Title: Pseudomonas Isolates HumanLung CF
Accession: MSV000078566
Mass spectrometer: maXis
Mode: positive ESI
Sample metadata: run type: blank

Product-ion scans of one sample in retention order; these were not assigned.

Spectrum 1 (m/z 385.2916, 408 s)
385.2911,"10000"; 372.1172,"911"; 383.3077,"822"; 225.0423,"807"; 184.2055,"676"; 300.8781,"676"; 295.9082,"661"; 305.9136,"646"; 132.0417,"602"; 340.0540,"587"

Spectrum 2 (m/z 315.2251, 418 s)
315.2260,"10000"; 313.2094,"1127"; 275.1080,"628"; 174.8963,"588"; 177.1083,"518"; 270.8968,"518"; 214.9822,"498"; 257.9241,"498"; 139.0226,"479"; 190.8975,"468"

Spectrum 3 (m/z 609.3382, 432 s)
609.3403,"10000"; 215.9928,"410"; 315.9969,"410"; 512.5447,"410"; 316.9454,"395"; 522.7618,"395"; 213.0436,"387"; 468.8340,"387"; 587.7291,"387"; 349.3219,"379"

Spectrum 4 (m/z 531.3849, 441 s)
531.3860,"10000"; 529.3156,"1873"; 423.1573,"974"; 353.9146,"807"; 221.1403,"792"; 271.0735,"792"; 226.9536,"776"; 387.7534,"746"; 166.0924,"731"; 431.8622,"731"

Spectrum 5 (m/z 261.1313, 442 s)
261.1308,"10000"; 259.1107,"978"; 136.9401,"944"; 111.1184,"877"; 114.0465,"860"; 119.0508,"860"; 246.0647,"809"; 140.8891,"708"; 228.1601,"674"; 202.9522,"590"

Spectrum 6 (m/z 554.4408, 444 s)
554.4404,"10000"; 340.3220,"1917"; 283.2654,"1281"; 102.0897,"915"; 551.3527,"915"; 341.3330,"786"; 552.3516,"689"; 367.3427,"657"; 527.9884,"603"; 552.6376,"592"

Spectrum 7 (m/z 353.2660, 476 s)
353.2654,"10000"; 331.3030,"805"; 338.3395,"706"; 288.9840,"651"; 321.3742,"629"; 207.1746,"606"; 216.9323,"606"; 282.2555,"606"; 318.1578,"595"; 282.9613,"584"

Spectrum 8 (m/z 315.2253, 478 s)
315.2260,"10000"; 313.2064,"1620"; 313.2723,"1138"; 89.1096,"884"; 251.1214,"750"; 270.0718,"723"; 313.2422,"670"; 176.0742,"589"; 61.9031,"549"; 127.1470,"549"

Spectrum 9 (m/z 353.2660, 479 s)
353.2664,"10000"; 351.2874,"2820"; 272.1553,"882"; 351.1956,"882"; 349.3177,"866"; 320.1695,"850"; 309.2736,"771"; 132.0987,"756"; 259.0560,"756"; 308.1444,"740"

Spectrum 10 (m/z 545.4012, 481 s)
545.4024,"10000"; 508.4849,"624"; 453.9018,"593"; 346.7011,"571"; 526.7358,"540"; 480.4810,"508"; 424.4883,"497"; 508.7945,"497"; 193.0531,"487"; 194.8736,"487"

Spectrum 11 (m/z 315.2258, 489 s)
315.2266,"10000"; 313.2118,"1078"; 114.8722,"479"; 147.0719,"437"; 54.9719,"409"; 190.0101,"388"; 181.1448,"374"; 157.0441,"367"; 251.1558,"367"; 115.0941,"352"

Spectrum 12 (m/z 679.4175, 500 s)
679.4193,"10000"; 121.0696,"764"; 247.7708,"712"; 226.9502,"648"; 62.8980,"635"; 280.8664,"622"; 378.0352,"609"; 408.9286,"596"; 305.1514,"583"; 434.1802,"583"

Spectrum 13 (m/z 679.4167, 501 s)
679.4169,"10000"; 677.4518,"511"; 120.0821,"494"; 270.9748,"435"; 448.2809,"409"; 631.1368,"392"; 99.9239,"384"; 280.9330,"384"; 601.0482,"384"; 212.1700,"375"

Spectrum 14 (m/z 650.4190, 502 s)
650.4219,"10000"; 647.9359,"3396"; 648.4417,"3115"; 639.4340,"1370"; 388.2737,"1219"; 166.0869,"1013"; 443.2690,"994"; 334.6773,"957"; 321.2773,"900"; 123.1185,"882"

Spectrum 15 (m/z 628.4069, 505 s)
628.4059,"10000"; 626.4250,"5869"; 625.9233,"3162"; 457.3239,"1219"; 272.1517,"1074"; 135.0025,"1033"; 166.0920,"1033"; 259.8858,"1013"; 617.9297,"1013"; 569.3035,"992"

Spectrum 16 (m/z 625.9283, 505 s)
625.9296,"10000"; 623.3719,"6440"; 166.0944,"4763"; 333.1935,"4346"; 231.0659,"3142"; 270.9733,"2776"; 624.3826,"2776"; 301.0705,"2722"; 617.4305,"2671"; 623.9540,"2671"

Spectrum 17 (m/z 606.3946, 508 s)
606.3956,"10000"; 603.9137,"2900"; 604.4130,"1608"; 595.4094,"1071"; 232.1257,"884"; 254.1348,"842"; 603.4012,"714"; 595.9058,"544"; 135.0002,"519"; 228.1445,"519"

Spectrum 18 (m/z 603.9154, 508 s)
603.9130,"10000"; 593.4283,"3469"; 419.1385,"3379"; 133.0837,"2927"; 322.2551,"2927"; 595.3948,"2927"; 134.0909,"2793"; 174.9274,"2522"; 601.9602,"2433"; 237.0748,"2252"

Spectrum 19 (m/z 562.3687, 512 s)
562.3701,"10000"; 559.8893,"2258"; 560.3939,"2189"; 551.8784,"2141"; 325.7183,"1600"; 552.3883,"1506"; 559.3661,"1436"; 298.1706,"1365"; 176.1453,"1247"; 551.3730,"1247"

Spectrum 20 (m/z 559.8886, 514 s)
439.2547,"10000"; 557.9313,"9287"; 333.1903,"8267"; 551.8712,"8062"; 559.8819,"7144"; 549.9359,"6226"; 338.9570,"6123"; 428.2757,"5815"; 188.1005,"5508"; 254.1476,"5308"

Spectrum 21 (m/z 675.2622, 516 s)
637.3061,"10000"; 581.2432,"4006"; 638.3101,"3237"; 675.2640,"2449"; 393.0885,"2346"; 337.0232,"2278"; 525.1843,"2054"; 582.2405,"1969"; 133.0860,"959"; 147.1202,"908"

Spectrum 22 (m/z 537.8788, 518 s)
537.8765,"10000"; 529.3635,"4385"; 535.3119,"4385"; 232.1278,"3262"; 276.1589,"2681"; 417.2353,"2644"; 535.3834,"2573"; 471.7928,"2428"; 375.8639,"2246"; 188.1032,"2174"

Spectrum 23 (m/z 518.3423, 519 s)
518.3433,"10000"; 515.8600,"2175"; 516.3666,"1549"; 507.8560,"1213"; 395.2238,"1184"; 507.3545,"963"; 254.1412,"876"; 508.3444,"876"; 395.7246,"760"; 177.1105,"741"

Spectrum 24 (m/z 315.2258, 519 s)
315.2262,"10000"; 124.8888,"983"; 313.2084,"935"; 220.1025,"919"; 249.8677,"776"; 298.3047,"776"; 160.1384,"729"; 227.8862,"729"; 144.0784,"713"; 203.1928,"713"

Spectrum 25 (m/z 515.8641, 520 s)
210.1164,"10000"; 507.3510,"9526"; 515.8675,"8662"; 395.7250,"8032"; 507.8594,"7085"; 513.3372,"5986"; 300.2322,"4961"; 232.1251,"4568"; 503.2928,"4487"; 254.8681,"4172"

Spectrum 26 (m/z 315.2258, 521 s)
315.2270,"10000"; 313.2090,"1567"; 244.9451,"504"; 280.3396,"495"; 145.9521,"468"; 205.0519,"458"; 178.7879,"449"; 272.1978,"449"; 261.7432,"422"; 195.0178,"403"

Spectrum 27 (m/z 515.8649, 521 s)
496.3582,"10000"; 507.3478,"8696"; 395.7310,"8599"; 276.1598,"6599"; 507.5917,"6498"; 177.1141,"6097"; 397.9149,"6097"; 133.0851,"6000"; 262.1296,"6000"; 351.2090,"6000"

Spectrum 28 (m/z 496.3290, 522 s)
496.3310,"10000"; 485.3420,"1177"; 188.1020,"1011"; 232.1299,"1002"; 373.7096,"712"; 485.8409,"694"; 494.4113,"641"; 494.3629,"580"; 493.3132,"554"; 373.2203,"536"

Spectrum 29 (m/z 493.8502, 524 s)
373.7085,"10000"; 373.2096,"9795"; 492.3193,"8164"; 493.8494,"7856"; 485.8362,"7144"; 299.6913,"7041"; 133.0838,"5713"; 217.1020,"5508"; 491.8824,"5508"; 366.2676,"5308"

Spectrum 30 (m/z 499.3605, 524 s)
499.3604,"10000"; 496.3285,"6885"; 496.8315,"4062"; 497.3396,"1992"; 297.0656,"1124"; 497.8206,"1105"; 213.0781,"1065"; 294.9398,"1065"; 147.0768,"986"; 344.2599,"908"

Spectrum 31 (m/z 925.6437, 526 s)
922.0075,"10000"; 923.0155,"3645"; 924.0140,"1516"; 925.6409,"1407"; 789.9799,"749"; 921.7031,"731"; 634.9709,"515"; 498.1059,"505"; 743.1849,"478"; 759.8918,"478"

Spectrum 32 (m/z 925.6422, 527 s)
922.0090,"10000"; 923.0120,"5317"; 925.6378,"1854"; 924.0160,"920"; 789.9893,"667"; 677.9692,"478"; 921.6902,"386"; 433.9643,"365"; 679.0231,"358"; 869.8159,"351"

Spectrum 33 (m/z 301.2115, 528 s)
301.2113,"10000"; 258.2524,"7817"; 257.2478,"4668"; 240.2431,"1438"; 276.2598,"1357"; 259.2519,"1302"; 239.2465,"923"; 174.1651,"841"; 299.1198,"814"; 95.0891,"760"

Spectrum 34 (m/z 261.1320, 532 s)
261.1311,"10000"; 259.0808,"1399"; 187.0623,"1179"; 249.1795,"671"; 218.1645,"648"; 211.9034,"601"; 190.0293,"590"; 206.1303,"590"; 259.0046,"543"; 218.9293,"497"

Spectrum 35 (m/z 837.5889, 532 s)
837.5891,"10000"; 833.6216,"1240"; 415.7768,"879"; 135.0211,"864"; 764.5727,"832"; 311.2921,"801"; 399.2615,"706"; 341.9896,"691"; 508.8392,"691"; 760.7264,"691"

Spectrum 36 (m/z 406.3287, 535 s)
406.3268,"10000"; 360.3221,"3049"; 368.2491,"1600"; 403.2431,"1228"; 316.9094,"1140"; 404.2386,"1140"; 322.9129,"987"; 335.2018,"987"; 341.2243,"965"; 346.1008,"965"

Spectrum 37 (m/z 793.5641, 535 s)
793.5579,"10000"; 135.0026,"1360"; 789.6122,"1131"; 772.9802,"1007"; 293.2099,"936"; 532.8352,"883"; 325.1442,"865"; 775.8649,"848"; 565.2758,"778"; 184.0809,"742"

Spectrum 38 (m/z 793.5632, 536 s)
793.5624,"10000"; 195.0039,"630"; 510.7570,"620"; 602.9471,"620"; 254.1508,"608"; 771.6808,"597"; 437.2118,"574"; 606.5552,"574"; 791.6262,"574"; 265.1827,"563"

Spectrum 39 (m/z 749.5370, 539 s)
749.5385,"10000"; 644.6190,"814"; 252.8741,"773"; 507.2465,"731"; 406.9673,"690"; 577.5013,"662"; 578.5126,"648"; 715.4711,"648"; 343.2601,"635"; 710.3923,"635"

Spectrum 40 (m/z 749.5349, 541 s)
749.5397,"10000"; 328.2332,"862"; 746.3347,"847"; 314.3183,"817"; 221.1428,"728"; 611.9355,"728"; 388.7562,"684"; 338.9569,"669"; 569.8022,"669"; 683.0577,"669"

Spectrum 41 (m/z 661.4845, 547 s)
661.4844,"10000"; 301.2121,"1674"; 499.4080,"1290"; 546.2419,"1109"; 381.2963,"1069"; 592.1205,"968"; 270.9845,"948"; 362.9352,"927"; 622.9755,"867"; 635.0815,"847"

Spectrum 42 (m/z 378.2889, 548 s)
378.2908,"10000"; 341.3102,"7622"; 267.2681,"7280"; 360.3215,"6602"; 342.3107,"5483"; 359.2489,"3542"; 375.2628,"3301"; 323.2256,"2913"; 376.3145,"2864"; 223.0523,"2671"

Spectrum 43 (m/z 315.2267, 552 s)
315.2265,"10000"; 313.2067,"1412"; 257.1920,"651"; 166.0868,"621"; 184.7805,"571"; 219.1411,"571"; 180.9064,"551"; 155.8295,"521"; 83.8952,"491"; 290.1682,"491"

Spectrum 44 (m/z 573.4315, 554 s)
573.4330,"10000"; 437.2529,"942"; 144.9297,"870"; 499.3721,"870"; 471.2093,"851"; 570.3074,"833"; 510.9498,"815"; 569.3175,"797"; 506.3906,"779"; 528.0048,"761"

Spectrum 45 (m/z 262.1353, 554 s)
208.1403,"10000"; 262.1352,"8207"; 131.0021,"7522"; 217.1487,"4959"; 208.2092,"4702"; 162.8209,"4531"; 226.1548,"4446"; 184.9915,"4274"; 50.9842,"3847"; 216.0944,"3761"

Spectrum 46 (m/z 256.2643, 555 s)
256.2640,"10000"; 238.2558,"168"; 206.0178,"148"; 102.1216,"135"; 108.1226,"129"; 150.9554,"127"; 107.9654,"124"; 165.8869,"124"; 254.1728,"120"; 121.0974,"116"

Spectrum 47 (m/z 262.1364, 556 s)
208.1395,"10000"; 217.1424,"6212"; 161.1345,"5474"; 248.0844,"5474"; 135.0072,"4842"; 209.1377,"4842"; 199.1319,"4737"; 252.0551,"4737"; 129.0203,"4631"; 203.0453,"4631"

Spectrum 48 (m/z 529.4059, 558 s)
529.4075,"10000"; 527.4327,"1670"; 527.2980,"1631"; 509.1299,"1415"; 509.6553,"1218"; 515.3442,"1159"; 357.2001,"1100"; 386.3079,"1041"; 516.7002,"1022"; 135.0002,"982"

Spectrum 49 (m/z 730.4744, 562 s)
730.4744,"10000"; 727.9964,"4336"; 727.4559,"3538"; 728.4910,"2710"; 226.9552,"1127"; 367.2846,"1099"; 245.1382,"770"; 687.8660,"770"; 236.9310,"742"; 727.5749,"742"

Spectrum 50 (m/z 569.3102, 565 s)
569.3127,"10000"; 430.9134,"1467"; 288.9192,"1450"; 347.8983,"1416"; 566.3337,"1416"; 226.9551,"1231"; 77.9593,"1063"; 308.7312,"1063"; 430.0687,"1046"; 231.1961,"1012"

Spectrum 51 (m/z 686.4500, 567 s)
686.4487,"10000"; 683.9744,"2108"; 683.4315,"1973"; 684.4639,"1687"; 684.5588,"602"; 683.9160,"535"; 683.0036,"475"; 579.3168,"467"; 221.1368,"429"; 349.0013,"414"

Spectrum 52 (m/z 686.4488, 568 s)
686.4479,"10000"; 683.9706,"2900"; 684.4701,"1819"; 684.4474,"1620"; 683.4331,"1554"; 675.4637,"994"; 331.1712,"479"; 513.1245,"427"; 373.1839,"420"; 215.0895,"412"

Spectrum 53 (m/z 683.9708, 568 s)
683.9705,"10000"; 144.0805,"1558"; 298.1775,"1533"; 421.2393,"1432"; 549.8376,"1332"; 507.2821,"1306"; 681.4087,"1306"; 158.0879,"1282"; 494.0510,"1282"; 370.8736,"1256"

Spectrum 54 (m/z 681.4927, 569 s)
681.5010,"10000"; 133.0870,"9536"; 158.9672,"5000"; 333.7787,"4814"; 512.8676,"4814"; 373.2684,"4722"; 474.9579,"4536"; 271.9810,"4260"; 400.2756,"4260"; 679.6400,"4260"

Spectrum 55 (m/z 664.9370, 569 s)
664.9370,"10000"; 662.4482,"2305"; 653.9525,"1641"; 276.0551,"1211"; 661.9573,"1172"; 191.1031,"1035"; 385.2294,"1016"; 460.8665,"1016"; 527.2189,"996"; 144.0807,"977"

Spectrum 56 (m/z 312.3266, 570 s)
312.3264,"10000"; 126.0923,"211"; 297.1613,"176"; 128.1089,"173"; 242.2897,"162"; 310.2165,"159"; 288.1046,"150"; 295.6747,"147"; 295.1822,"144"; 308.2906,"141"

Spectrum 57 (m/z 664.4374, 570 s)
664.4350,"10000"; 661.9598,"1918"; 662.4602,"1683"; 414.3091,"379"; 496.3268,"340"; 266.1002,"318"; 144.0747,"312"; 455.3262,"301"; 653.4425,"301"; 188.1031,"295"

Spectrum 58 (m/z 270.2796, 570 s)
270.2786,"10000"; 117.9591,"991"; 196.9787,"920"; 223.0374,"903"; 128.9661,"885"; 131.0487,"779"; 174.0863,"779"; 135.0045,"708"; 116.9736,"690"; 213.8308,"673"

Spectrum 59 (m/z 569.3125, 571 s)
569.3132,"10000"; 226.9487,"3879"; 480.5177,"2639"; 311.3059,"2040"; 430.9179,"1841"; 362.9257,"1796"; 567.3120,"1796"; 567.3849,"1552"; 432.8747,"1486"; 502.9891,"1375"

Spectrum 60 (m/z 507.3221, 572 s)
507.3265,"10000"; 381.2953,"1144"; 437.2398,"1085"; 288.9190,"903"; 449.7944,"858"; 505.1825,"844"; 421.2429,"813"; 353.2776,"798"; 505.3440,"783"; 504.8293,"753"

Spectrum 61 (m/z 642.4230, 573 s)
642.4230,"10000"; 640.4446,"2395"; 639.4080,"2063"; 639.9473,"1449"; 640.5293,"405"; 631.9368,"384"; 166.0894,"358"; 631.4282,"324"; 505.7773,"320"; 226.9494,"290"

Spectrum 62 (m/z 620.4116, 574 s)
620.4093,"10000"; 617.9278,"4328"; 618.4343,"3981"; 276.1575,"2132"; 451.9909,"1912"; 618.3404,"1912"; 436.2342,"1850"; 468.6989,"1787"; 144.0759,"1693"; 287.1833,"1661"

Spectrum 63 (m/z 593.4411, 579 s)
587.4086,"10000"; 588.4063,"7729"; 587.9132,"7300"; 133.0836,"7241"; 177.1140,"5522"; 584.9395,"5151"; 590.4281,"4907"; 593.4473,"4663"; 197.1433,"4050"; 155.1053,"3926"

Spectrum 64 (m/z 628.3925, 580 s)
598.3989,"10000"; 598.8977,"4502"; 226.9549,"1383"; 625.3870,"1260"; 599.4073,"952"; 381.3028,"906"; 198.1139,"876"; 587.4031,"876"; 167.0163,"860"; 628.3985,"829"

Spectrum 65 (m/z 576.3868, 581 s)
576.3839,"10000"; 574.4035,"1616"; 499.3588,"778"; 527.4380,"754"; 573.3412,"743"; 565.3989,"671"; 210.1084,"659"; 394.9156,"647"; 529.3727,"647"; 135.1065,"623"

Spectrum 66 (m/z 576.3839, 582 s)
576.3844,"10000"; 574.4075,"1566"; 565.8907,"1224"; 573.9047,"1201"; 133.0849,"493"; 565.3880,"486"; 212.0800,"444"; 177.1120,"440"; 243.1515,"418"; 566.4014,"297"

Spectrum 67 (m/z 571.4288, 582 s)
569.3137,"10000"; 565.4077,"4202"; 566.3918,"4075"; 177.1131,"3950"; 254.1388,"3909"; 568.5613,"3782"; 565.8975,"3025"; 563.9091,"2983"; 562.9055,"2815"; 528.0096,"2732"

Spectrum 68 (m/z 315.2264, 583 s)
315.2249,"10000"; 313.2095,"1122"; 313.2378,"760"; 245.0757,"590"; 313.3278,"555"; 292.1069,"544"; 297.2094,"533"; 218.9733,"522"; 312.3495,"510"; 263.1161,"488"

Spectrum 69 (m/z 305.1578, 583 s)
305.1577,"10000"; 303.1075,"1061"; 231.0932,"1015"; 211.0989,"864"; 270.1662,"803"; 128.9571,"682"; 245.0633,"637"; 209.1751,"576"; 303.1472,"561"; 173.1059,"545"

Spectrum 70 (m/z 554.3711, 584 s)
554.3707,"10000"; 552.3936,"1904"; 551.9001,"1256"; 543.3815,"1091"; 551.3523,"970"; 543.8762,"648"; 417.2399,"513"; 298.1706,"487"; 254.1443,"477"; 226.9469,"452"

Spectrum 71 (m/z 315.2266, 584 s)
315.2253,"10000"; 313.1588,"1014"; 313.2079,"790"; 313.3278,"790"; 260.1970,"778"; 203.9024,"738"; 177.1157,"646"; 155.1151,"593"; 178.9848,"593"; 215.0516,"553"

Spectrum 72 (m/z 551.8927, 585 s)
551.8894,"10000"; 543.8823,"8956"; 543.3771,"5908"; 417.7359,"4403"; 133.0837,"3551"; 417.2364,"3514"; 541.4038,"3436"; 210.1238,"2625"; 336.2599,"2509"; 144.0736,"2432"

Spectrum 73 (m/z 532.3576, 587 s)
532.3585,"10000"; 521.8677,"1378"; 530.3807,"1260"; 529.8835,"1072"; 521.3671,"989"; 395.2373,"742"; 166.0903,"695"; 529.3392,"695"; 424.2524,"660"; 134.0679,"636"

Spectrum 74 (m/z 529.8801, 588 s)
527.3894,"10000"; 521.3654,"6533"; 521.8703,"5923"; 395.2240,"2891"; 519.3918,"2861"; 254.1482,"2832"; 276.1544,"2747"; 522.3660,"2515"; 133.0876,"2428"; 518.8918,"2369"

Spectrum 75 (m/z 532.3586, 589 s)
532.3581,"10000"; 521.3677,"1047"; 521.8724,"1006"; 529.8806,"968"; 530.3820,"758"; 177.1103,"338"; 254.1385,"320"; 395.2238,"304"; 276.1541,"277"; 465.2110,"251"

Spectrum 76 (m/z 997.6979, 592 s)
997.6967,"10000"; 993.7403,"1005"; 994.7516,"806"; 992.7373,"695"; 485.2588,"618"; 987.0308,"519"; 559.3541,"508"; 725.6826,"497"; 278.2479,"475"; 177.1051,"464"

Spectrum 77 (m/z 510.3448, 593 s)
510.3455,"10000"; 499.3547,"1015"; 499.8557,"943"; 508.5437,"865"; 188.1019,"681"; 373.2119,"629"; 507.8618,"613"; 508.3646,"493"; 507.3284,"477"; 232.1380,"418"

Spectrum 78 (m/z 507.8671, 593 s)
507.8679,"10000"; 499.8620,"9890"; 499.3571,"6006"; 373.2104,"4413"; 373.7126,"4134"; 336.7589,"3185"; 496.8872,"3045"; 210.1138,"3018"; 188.1071,"2906"; 276.1626,"2571"

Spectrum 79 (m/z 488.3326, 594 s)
488.3322,"10000"; 477.3418,"1245"; 477.8423,"655"; 486.3531,"600"; 485.8562,"575"; 485.2928,"510"; 351.2005,"482"; 276.1526,"381"; 210.1188,"354"; 486.4081,"350"

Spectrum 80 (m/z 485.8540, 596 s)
477.3410,"10000"; 254.1398,"7549"; 188.1015,"5508"; 351.2017,"4897"; 478.3429,"4846"; 481.2637,"4285"; 341.3398,"4031"; 462.1106,"3367"; 437.2338,"3215"; 166.0927,"3113"

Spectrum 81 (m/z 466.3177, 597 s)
466.3189,"10000"; 463.3025,"2324"; 463.7692,"1366"; 329.1891,"901"; 265.9640,"887"; 442.1638,"831"; 162.8667,"760"; 213.1273,"746"; 463.8442,"746"; 133.0883,"732"

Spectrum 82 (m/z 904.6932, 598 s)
904.6834,"10000"; 226.9530,"4270"; 97.0999,"1909"; 133.0903,"1805"; 656.1829,"1805"; 90.9767,"1702"; 270.9747,"1702"; 222.1440,"1666"; 151.0019,"1632"; 358.2239,"1597"

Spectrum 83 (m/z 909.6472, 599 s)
909.6488,"10000"; 905.7038,"446"; 906.7047,"435"; 226.9522,"349"; 907.7073,"292"; 270.9813,"277"; 841.0117,"266"; 622.2607,"251"; 435.9438,"246"; 161.1219,"241"

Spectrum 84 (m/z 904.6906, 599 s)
904.6946,"10000"; 226.9522,"2388"; 287.9798,"1671"; 642.8470,"1512"; 297.3091,"1406"; 270.9846,"1273"; 378.8905,"1247"; 630.9818,"1247"; 664.3786,"1247"; 540.1211,"1220"

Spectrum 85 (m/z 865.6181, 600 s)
865.6187,"10000"; 863.6572,"826"; 413.2735,"699"; 639.1651,"686"; 165.0911,"673"; 836.9780,"572"; 504.9730,"559"; 141.0732,"534"; 512.8728,"534"; 738.4264,"534"

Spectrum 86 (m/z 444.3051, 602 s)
444.3032,"10000"; 257.1379,"927"; 169.8958,"892"; 232.1288,"892"; 275.1073,"892"; 337.2630,"892"; 441.3108,"892"; 273.0650,"840"; 306.8950,"840"; 431.2991,"823"

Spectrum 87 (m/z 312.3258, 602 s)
312.3267,"10000"; 149.0232,"1398"; 296.1745,"1343"; 203.0652,"1260"; 107.9634,"1178"; 135.0049,"1178"; 136.8351,"1041"; 256.1657,"1041"; 177.1555,"1014"; 265.1178,"986"

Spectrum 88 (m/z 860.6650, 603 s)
860.6678,"10000"; 857.6350,"3494"; 383.3064,"3434"; 259.1292,"3374"; 337.1385,"3374"; 441.2853,"3313"; 176.0686,"3132"; 53.9909,"3072"; 184.0706,"3011"; 584.9185,"2891"

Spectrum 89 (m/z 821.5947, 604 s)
821.5928,"10000"; 270.9820,"521"; 226.9552,"491"; 818.6548,"455"; 817.6383,"425"; 819.5047,"365"; 70.9111,"353"; 294.9600,"341"; 446.8745,"341"; 164.9017,"317"

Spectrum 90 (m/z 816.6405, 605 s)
816.6368,"10000"; 813.6855,"4789"; 184.0737,"3580"; 813.4542,"3580"; 226.9504,"3486"; 270.9811,"3255"; 542.9172,"2837"; 279.0417,"2698"; 134.1554,"2557"; 169.1962,"2557"

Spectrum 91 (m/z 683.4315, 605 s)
683.4304,"10000"; 679.4791,"1316"; 593.8208,"1015"; 347.8683,"996"; 245.0944,"940"; 324.8534,"921"; 284.2607,"902"; 535.3960,"865"; 369.1972,"846"; 598.4991,"846"

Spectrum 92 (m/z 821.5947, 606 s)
821.5947,"10000"; 817.6361,"305"; 819.6706,"305"; 817.5073,"276"; 818.6426,"276"; 638.8774,"260"; 522.1917,"239"; 409.9185,"235"; 464.2427,"219"; 533.8226,"206"

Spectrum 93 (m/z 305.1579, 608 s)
305.1575,"10000"; 131.9317,"1093"; 303.1501,"950"; 259.1774,"842"; 303.1871,"842"; 303.3003,"842"; 134.8500,"753"; 151.9692,"735"; 263.1323,"735"; 278.1750,"735"

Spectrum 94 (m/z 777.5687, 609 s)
777.5677,"10000"; 441.2937,"768"; 773.6213,"652"; 442.2995,"311"; 135.0049,"302"; 397.2562,"266"; 185.0783,"253"; 184.8889,"244"; 162.0121,"240"; 604.5945,"235"

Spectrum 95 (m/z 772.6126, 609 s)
772.6108,"10000"; 226.9502,"2808"; 634.8807,"1873"; 270.9756,"1644"; 566.8769,"1644"; 257.9713,"1484"; 755.5891,"1484"; 630.9366,"1256"; 159.9799,"1233"; 756.5995,"1233"

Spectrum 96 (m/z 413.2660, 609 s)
413.2655,"10000"; 411.3409,"1343"; 278.1551,"926"; 366.3776,"880"; 411.2595,"803"; 411.3081,"803"; 303.1594,"787"; 411.3882,"787"; 393.3951,"771"; 173.0823,"710"

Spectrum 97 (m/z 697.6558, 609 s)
360.3247,"10000"; 288.9260,"1930"; 226.9505,"1786"; 361.3284,"1664"; 311.2863,"1315"; 551.6964,"1109"; 664.9530,"1109"; 362.2684,"1088"; 532.0132,"1088"; 694.6268,"1088"

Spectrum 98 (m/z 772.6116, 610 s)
413.2657,"10000"; 772.6082,"5586"; 226.9515,"4568"; 414.2689,"3655"; 158.9640,"2335"; 295.2062,"1573"; 599.4976,"1447"; 362.9617,"1396"; 378.3367,"1371"; 425.8907,"1294"

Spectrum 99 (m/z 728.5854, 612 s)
728.5859,"10000"; 226.9556,"2252"; 331.2356,"1795"; 524.9921,"1795"; 337.0987,"1681"; 711.5605,"1681"; 203.0000,"1595"; 177.1180,"1567"; 339.3564,"1567"; 725.7318,"1396"

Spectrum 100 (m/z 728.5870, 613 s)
728.5879,"10000"; 354.7341,"1962"; 270.9714,"1831"; 250.8907,"1700"; 252.8728,"1700"; 719.5376,"1700"; 133.0866,"1634"; 456.7712,"1536"; 574.2088,"1536"; 389.1957,"1504"

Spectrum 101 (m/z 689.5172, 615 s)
689.5149,"10000"; 687.3927,"347"; 647.5621,"319"; 625.7794,"302"; 275.1831,"296"; 353.2627,"296"; 687.1241,"296"; 316.1233,"285"; 654.8379,"285"; 443.7969,"274"

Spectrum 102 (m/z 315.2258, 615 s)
315.2246,"10000"; 313.2072,"718"; 248.1942,"577"; 187.0540,"555"; 239.9509,"533"; 313.3172,"500"; 187.1466,"490"; 313.0918,"490"; 250.0312,"479"; 289.8702,"457"

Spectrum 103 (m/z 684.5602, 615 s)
684.5631,"10000"; 667.5271,"4737"; 133.0882,"3633"; 669.5424,"2858"; 597.3170,"2530"; 218.8791,"2490"; 111.1181,"2245"; 222.9542,"2245"; 468.8887,"2163"; 169.0824,"2123"

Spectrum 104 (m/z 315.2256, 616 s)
315.2259,"10000"; 313.2133,"1759"; 303.1869,"880"; 240.1789,"679"; 195.0454,"663"; 277.2133,"663"; 151.1485,"648"; 291.1961,"602"; 108.0439,"587"; 135.0025,"587"

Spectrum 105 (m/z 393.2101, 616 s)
393.2081,"10000"; 149.0232,"1379"; 391.1604,"1035"; 279.0117,"1003"; 391.2171,"909"; 346.0782,"768"; 313.1656,"753"; 391.0778,"737"; 138.1297,"706"; 391.2824,"706"

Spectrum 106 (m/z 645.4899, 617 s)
645.4897,"10000"; 643.4155,"828"; 162.9402,"556"; 226.9523,"543"; 643.3705,"424"; 641.3462,"404"; 285.3250,"397"; 520.9102,"397"; 642.5385,"391"; 135.0094,"371"

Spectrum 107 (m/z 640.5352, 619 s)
640.5345,"10000"; 623.4977,"3856"; 573.8318,"3075"; 591.2297,"3022"; 284.2615,"2866"; 637.4025,"2866"; 482.5800,"2813"; 551.2801,"2813"; 283.2620,"2762"; 419.9738,"2709"

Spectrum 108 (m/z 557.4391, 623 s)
557.4380,"10000"; 555.3002,"954"; 555.3835,"930"; 226.9531,"905"; 555.5957,"793"; 387.1924,"743"; 372.9269,"694"; 254.1444,"682"; 359.8790,"657"; 329.2144,"645"

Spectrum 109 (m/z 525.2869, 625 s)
525.2896,"10000"; 133.0884,"1327"; 522.6401,"1224"; 128.9549,"1122"; 188.0979,"1122"; 197.9798,"1122"; 283.2622,"1041"; 452.5288,"1041"; 500.8589,"1041"; 412.1941,"959"

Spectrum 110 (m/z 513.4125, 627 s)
513.4111,"10000"; 306.8843,"446"; 327.2029,"429"; 511.3558,"391"; 511.2677,"375"; 240.1358,"299"; 510.5586,"277"; 224.7671,"272"; 453.7778,"272"; 312.0435,"266"

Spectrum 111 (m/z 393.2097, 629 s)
393.2095,"10000"; 391.1504,"860"; 101.0607,"609"; 107.0968,"582"; 169.1367,"529"; 247.0639,"529"; 254.9729,"529"; 135.0025,"516"; 349.1945,"516"; 284.0864,"503"

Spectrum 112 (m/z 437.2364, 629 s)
437.2347,"10000"; 434.2627,"1143"; 327.9196,"950"; 376.0337,"950"; 384.1953,"892"; 135.0095,"853"; 435.3248,"853"; 333.9606,"833"; 435.2418,"833"; 227.1929,"795"

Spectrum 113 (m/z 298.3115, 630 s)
298.3115,"10000"; 283.1816,"975"; 98.1004,"945"; 208.9536,"886"; 258.2625,"665"; 257.1506,"620"; 258.9629,"591"; 109.1013,"576"; 162.9251,"576"; 239.2395,"576"

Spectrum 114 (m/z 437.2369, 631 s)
437.2370,"10000"; 161.8956,"781"; 322.8589,"734"; 309.9839,"718"; 157.0789,"702"; 335.2635,"702"; 435.2173,"702"; 142.0555,"686"; 293.2711,"670"; 298.2325,"670"

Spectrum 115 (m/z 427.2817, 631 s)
425.3601,"10000"; 427.2791,"2167"; 226.9523,"1285"; 144.8292,"1130"; 425.2880,"1083"; 385.2256,"991"; 313.0074,"728"; 239.1472,"712"; 133.0538,"696"; 425.2524,"696"

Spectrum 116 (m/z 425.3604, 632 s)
425.3589,"10000"; 423.2330,"973"; 226.9482,"618"; 231.0841,"427"; 270.9910,"409"; 321.0740,"400"; 339.1474,"400"; 423.4388,"400"; 380.2471,"391"; 391.8260,"391"

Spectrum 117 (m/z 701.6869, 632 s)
362.3405,"10000"; 363.3444,"2168"; 226.9509,"1888"; 430.9177,"1815"; 498.9024,"1803"; 158.9654,"1595"; 699.3987,"816"; 348.1023,"731"; 237.0840,"646"; 432.8334,"621"

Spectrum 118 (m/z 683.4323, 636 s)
683.4357,"10000"; 226.9496,"1733"; 105.9161,"1311"; 681.3984,"1311"; 496.3269,"1245"; 204.1497,"1155"; 307.1285,"1133"; 249.1888,"1111"; 209.0399,"1089"; 583.8991,"1089"
